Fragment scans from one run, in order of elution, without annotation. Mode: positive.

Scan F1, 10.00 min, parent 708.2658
333.0653 → 3, 415.1078 → 3, 416.1122 → 2, 433.1217 → 6, 435.1297 → 3, 611.1877 → 5, 613.1677 → 3, 651.2039 → 9, 652.2052 → 3, 653.1954 → 5, 667.2375 → 100, 667.7320 → 8, 668.2418 → 44, 668.7407 → 11, 669.2339 → 51, 670.2370 → 15, 671.2214 → 6, 685.2516 → 8, 686.2494 → 6, 687.2553 → 4, 688.2539 → 2, 708.2622 → 6

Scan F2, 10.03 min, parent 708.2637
101.0605 → 2, 284.8144 → 6, 317.0363 → 3, 333.0698 → 2, 383.0842 → 3, 433.1191 → 3, 435.1184 → 5, 651.2047 → 12, 652.2183 → 3, 653.2006 → 5, 667.2374 → 100, 667.7390 → 5, 668.2389 → 44, 668.7381 → 4, 669.2334 → 53, 670.2321 → 17, 671.2281 → 7, 672.2212 → 2, 685.2465 → 8, 686.2535 → 6, 687.2548 → 5, 708.2646 → 6

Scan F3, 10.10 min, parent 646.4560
233.1754 → 18, 331.2068 → 32, 351.2277 → 21, 380.2467 → 36, 389.2527 → 67, 438.2905 → 29, 447.2928 → 100, 448.2998 → 16, 467.3124 → 35, 467.8088 → 27, 487.3311 → 17, 496.3295 → 27, 496.8273 → 23, 505.3391 → 47, 506.3409 → 28, 525.3431 → 25, 545.3687 → 18, 555.3707 → 16, 563.3792 → 37, 564.3785 → 21, 621.4260 → 62, 632.4272 → 17

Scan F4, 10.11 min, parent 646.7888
117.0903 → 37, 197.1160 → 27, 233.1744 → 25, 313.1977 → 46, 331.2036 → 33, 351.2336 → 26, 371.2314 → 44, 380.2523 → 47, 389.2496 → 88, 409.2684 → 40, 430.2735 → 24, 438.2908 → 31, 447.2954 → 100, 467.3027 → 32, 496.3347 → 26, 496.8360 → 30, 505.3333 → 90, 561.3539 → 25, 563.3758 → 71, 564.3834 → 27, 621.4182 → 70, 622.4227 → 29

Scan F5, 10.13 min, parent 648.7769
255.1597 → 24, 331.2102 → 16, 371.2496 → 11, 380.2456 → 22, 389.2494 → 23, 409.2666 → 12, 438.2946 → 22, 438.7882 → 17, 447.2914 → 27, 448.3032 → 11, 487.3430 → 11, 496.8291 → 18, 497.3305 → 9, 505.3350 → 36, 525.3556 → 12, 545.3641 → 16, 554.3766 → 14, 563.3694 → 34, 611.4025 → 12, 621.4069 → 21, 622.4230 → 16, 648.7744 → 100

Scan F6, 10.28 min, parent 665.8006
117.0911 → 43, 136.0614 → 21, 175.1340 → 37, 176.0662 → 22, 233.1714 → 31, 284.8130 → 25, 342.2129 → 30, 371.2356 → 19, 389.2504 → 94, 409.2678 → 35, 438.2928 → 43, 447.2912 → 93, 448.3001 → 27, 467.3065 → 20, 487.3369 → 20, 495.3174 → 19, 505.3340 → 63, 506.3325 → 26, 554.8685 → 20, 563.3732 → 100, 621.4183 → 98, 622.4304 → 35

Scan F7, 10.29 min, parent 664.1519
117.0918 → 36, 136.0599 → 50, 175.1341 → 24, 186.1223 → 22, 313.2010 → 38, 331.2089 → 32, 351.2324 → 28, 387.2365 → 27, 389.2519 → 100, 390.2582 → 21, 409.2658 → 26, 438.7916 → 33, 447.2939 → 95, 448.2950 → 23, 467.3121 → 56, 467.8016 → 25, 503.3148 → 29, 505.3356 → 100, 563.3776 → 83, 564.3796 → 38, 603.4122 → 23, 621.4182 → 69

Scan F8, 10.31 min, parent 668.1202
175.1341 → 10, 215.1454 → 8, 313.1941 → 12, 389.2487 → 22, 390.2638 → 9, 409.2734 → 11, 410.2709 → 8, 438.2905 → 18, 447.2921 → 36, 467.3042 → 12, 467.8107 → 15, 496.8278 → 11, 505.3328 → 17, 525.3485 → 8, 525.8506 → 10, 554.8777 → 10, 563.3759 → 22, 564.3706 → 7, 621.4359 → 9, 622.0159 → 9, 622.4305 → 11, 668.1217 → 100

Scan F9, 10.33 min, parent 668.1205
117.0887 → 14, 313.1967 → 21, 331.2124 → 16, 372.2527 → 14, 380.2464 → 13, 389.2487 → 15, 438.2898 → 13, 447.2950 → 54, 448.2959 → 16, 467.8126 → 18, 496.3364 → 44, 503.3066 → 17, 505.3335 → 23, 506.3397 → 17, 525.3478 → 13, 525.8471 → 15, 563.3774 → 31, 621.4246 → 36, 622.0477 → 13, 622.4233 → 22, 623.4148 → 12, 668.1206 → 100

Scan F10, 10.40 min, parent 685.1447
175.1315 → 100, 190.9034 → 77, 329.1862 → 34, 371.2426 → 50, 380.2589 → 35, 389.2524 → 90, 389.2961 → 33, 409.2594 → 65, 409.7706 → 51, 429.2815 → 37, 438.2880 → 43, 447.2943 → 80, 467.3108 → 56, 467.8082 → 44, 496.3153 → 44, 496.8448 → 47, 505.3297 → 34, 563.3747 → 75, 564.3690 → 41, 583.3807 → 32, 621.4094 → 60, 679.4598 → 56

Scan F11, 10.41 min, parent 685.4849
117.0891 → 34, 175.0346 → 25, 186.1241 → 21, 255.1541 → 30, 331.2139 → 23, 351.2380 → 22, 389.2545 → 45, 410.7722 → 23, 438.3027 → 49, 447.3045 → 100, 467.3113 → 28, 496.3285 → 23, 503.3091 → 30, 505.3380 → 87, 564.3765 → 50, 583.3965 → 30, 621.4198 → 49, 641.4182 → 26, 641.9313 → 26, 679.4586 → 95, 680.4733 → 21, 681.4827 → 26

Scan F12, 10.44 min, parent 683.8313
175.1329 → 35, 273.1648 → 28, 313.1961 → 32, 331.2123 → 43, 371.2390 → 35, 380.2481 → 49, 380.7591 → 30, 389.2527 → 82, 409.2643 → 34, 409.7665 → 27, 438.2827 → 36, 447.2928 → 46, 467.3077 → 32, 467.8047 → 26, 487.3202 → 27, 496.3364 → 42, 505.3351 → 68, 563.3929 → 28, 621.4143 → 78, 622.4376 → 30, 679.4657 → 100, 680.4673 → 32

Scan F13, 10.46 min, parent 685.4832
117.0936 → 30, 175.1311 → 42, 190.9032 → 30, 313.1986 → 22, 342.2275 → 24, 371.2335 → 26, 380.2458 → 31, 389.2533 → 64, 409.2720 → 40, 438.2944 → 23, 447.2944 → 85, 448.2974 → 32, 467.3062 → 47, 496.3307 → 45, 496.8271 → 23, 505.3364 → 40, 525.3497 → 27, 563.3787 → 34, 564.3864 → 31, 583.3963 → 26, 621.4180 → 100, 679.4592 → 59

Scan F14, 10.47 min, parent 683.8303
117.0923 → 41, 175.1374 → 25, 233.1768 → 26, 371.2523 → 24, 389.2484 → 54, 409.2646 → 20, 438.2897 → 25, 447.2927 → 97, 448.3028 → 26, 467.3140 → 32, 487.3281 → 19, 503.3176 → 24, 505.3393 → 59, 525.3476 → 29, 525.8491 → 21, 554.3690 → 24, 563.3734 → 82, 621.4210 → 100, 622.4067 → 27, 641.9322 → 19, 679.4608 → 78, 680.4709 → 24

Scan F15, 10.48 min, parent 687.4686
157.1180 → 11, 175.1300 → 11, 331.2120 → 13, 342.2278 → 11, 351.2213 → 23, 380.2416 → 15, 389.2535 → 53, 409.2649 → 26, 409.7665 → 11, 438.2847 → 28, 438.7910 → 15, 447.2920 → 24, 467.3082 → 21, 468.3207 → 15, 496.3340 → 18, 496.8339 → 14, 505.3271 → 19, 525.3554 → 17, 641.4452 → 11, 679.4573 → 30, 680.4740 → 11, 687.4702 → 100

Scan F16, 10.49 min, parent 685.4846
115.0770 → 48, 117.0938 → 36, 233.1782 → 22, 313.1980 → 31, 331.2179 → 26, 380.2556 → 31, 389.2523 → 91, 409.2626 → 42, 409.7695 → 31, 438.2870 → 36, 447.2949 → 75, 448.2910 → 21, 496.3421 → 33, 496.8365 → 23, 503.3108 → 22, 505.3387 → 71, 525.3597 → 31, 563.3776 → 47, 564.3858 → 22, 621.4175 → 63, 679.4552 → 100, 680.4619 → 36

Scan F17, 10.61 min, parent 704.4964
117.0946 → 51, 157.1267 → 30, 175.1304 → 76, 176.0667 → 31, 197.1182 → 29, 223.0629 → 49, 233.1737 → 52, 331.2081 → 31, 380.2383 → 32, 389.2524 → 100, 390.2660 → 34, 409.2698 → 37, 438.2879 → 65, 438.7813 → 40, 447.2957 → 90, 448.2979 → 42, 467.3181 → 34, 505.3336 → 70, 563.3730 → 41, 621.4256 → 72, 679.4676 → 76, 680.4628 → 28

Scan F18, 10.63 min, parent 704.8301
117.0922 → 17, 132.9891 → 22, 175.0361 → 24, 175.1331 → 32, 233.1754 → 45, 331.2112 → 31, 380.2518 → 27, 389.2495 → 56, 390.2621 → 17, 409.7675 → 27, 438.2938 → 33, 438.7919 → 20, 447.2908 → 100, 466.8056 → 17, 467.3062 → 31, 496.3334 → 32, 505.3355 → 53, 563.3766 → 52, 564.3910 → 34, 621.4175 → 47, 622.4228 → 49, 679.4628 → 44

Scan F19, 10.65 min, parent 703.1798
115.0792 → 26, 117.0905 → 70, 175.1322 → 32, 233.1754 → 53, 351.2257 → 46, 380.2456 → 30, 380.7466 → 37, 389.2501 → 67, 409.2633 → 29, 438.2860 → 38, 447.2966 → 71, 448.2940 → 35, 467.3116 → 52, 467.8201 → 26, 505.3336 → 35, 525.3453 → 28, 525.8553 → 37, 563.3774 → 74, 564.3876 → 29, 583.8906 → 37, 621.4217 → 100, 679.4579 → 99

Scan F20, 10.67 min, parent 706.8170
175.1286 → 13, 216.9235 → 14, 223.0686 → 13, 313.1954 → 29, 371.2369 → 14, 380.2557 → 15, 389.2506 → 28, 409.2691 → 16, 409.7608 → 17, 438.2884 → 23, 445.2723 → 14, 447.2928 → 67, 468.3161 → 14, 505.3372 → 30, 506.3340 → 14, 551.3242 → 30, 563.3745 → 19, 564.3759 → 20, 621.4210 → 34, 679.4696 → 31, 680.4720 → 21, 706.8141 → 100

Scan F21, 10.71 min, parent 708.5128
363.1669 → 4, 380.7498 → 5, 383.1414 → 5, 389.2492 → 3, 439.2069 → 14, 440.2085 → 4, 448.2890 → 3, 495.2668 → 100, 496.2711 → 30, 497.2772 → 7, 551.3277 → 91, 552.3327 → 38, 553.3346 → 7, 607.3923 → 82, 608.3971 → 37, 609.3959 → 8, 663.4505 → 50, 664.4543 → 31, 665.4565 → 6, 706.1500 → 17, 706.4813 → 42, 706.8135 → 27

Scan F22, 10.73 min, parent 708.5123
175.1350 → 2, 383.1427 → 5, 439.2034 → 23, 440.2110 → 6, 495.2669 → 100, 495.3929 → 2, 496.2717 → 27, 497.2691 → 4, 551.3292 → 86, 552.3318 → 34, 553.3349 → 9, 607.3911 → 95, 608.3929 → 37, 609.3982 → 6, 663.4534 → 50, 664.4596 → 25, 665.4595 → 6, 679.4698 → 3, 706.1525 → 12, 706.4781 → 12, 706.8125 → 13, 708.5142 → 2

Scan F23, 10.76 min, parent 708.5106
182.8922 → 6, 218.9178 → 6, 383.1403 → 11, 410.2740 → 6, 438.2790 → 6, 439.2025 → 15, 467.3078 → 11, 495.2665 → 73, 496.2636 → 35, 551.3309 → 100, 552.3325 → 46, 553.3335 → 12, 607.3889 → 72, 608.3899 → 30, 609.3981 → 7, 615.4011 → 7, 621.4276 → 7, 663.4568 → 50, 664.4658 → 46, 706.1539 → 18, 706.4850 → 39, 706.8132 → 27

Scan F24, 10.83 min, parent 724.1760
157.1184 → 27, 175.1351 → 32, 233.1639 → 33, 313.2010 → 60, 371.2446 → 48, 389.2524 → 84, 400.2565 → 28, 409.2625 → 31, 429.2830 → 25, 438.2928 → 26, 438.7977 → 35, 447.2921 → 100, 467.3095 → 29, 487.3302 → 29, 505.3357 → 63, 563.3732 → 41, 564.3769 → 48, 583.3809 → 29, 612.4012 → 38, 621.4154 → 39, 622.4153 → 28, 679.4596 → 63

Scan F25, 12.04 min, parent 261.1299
91.0555 → 6, 109.0794 → 6, 133.0669 → 7, 148.0824 → 5, 163.1197 → 5, 177.0744 → 5, 179.1069 → 12, 189.1197 → 5, 201.0685 → 6, 204.0575 → 7, 261.1307 → 100

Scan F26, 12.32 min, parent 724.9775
560.9937 → 2, 582.0149 → 7, 599.9346 → 3, 601.7766 → 2, 602.0314 → 4, 603.0187 → 2, 637.9460 → 5, 639.9412 → 2, 661.9537 → 3, 663.9429 → 5, 681.9584 → 13, 682.9565 → 2, 683.9502 → 22, 685.9644 → 8, 701.9595 → 100, 702.9587 → 14, 703.9587 → 41, 704.9603 → 5, 711.9528 → 12, 712.9559 → 3, 713.9514 → 8, 724.9784 → 3

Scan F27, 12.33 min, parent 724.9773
120.0763 → 2, 129.1029 → 2, 557.2739 → 2, 560.9847 → 2, 562.0073 → 2, 582.0159 → 8, 583.0171 → 3, 602.0202 → 6, 637.9461 → 4, 639.9525 → 2, 663.9388 → 4, 681.9536 → 5, 683.9531 → 15, 684.9444 → 2, 685.9554 → 7, 701.9600 → 100, 702.9646 → 17, 703.9559 → 39, 704.9588 → 7, 711.9596 → 11, 713.9568 → 4, 724.9849 → 4

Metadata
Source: Mus musculus
Instrument: impact
Material: caecum tissue
Extract: methanol-water (1:1)
Health: healthy
Method: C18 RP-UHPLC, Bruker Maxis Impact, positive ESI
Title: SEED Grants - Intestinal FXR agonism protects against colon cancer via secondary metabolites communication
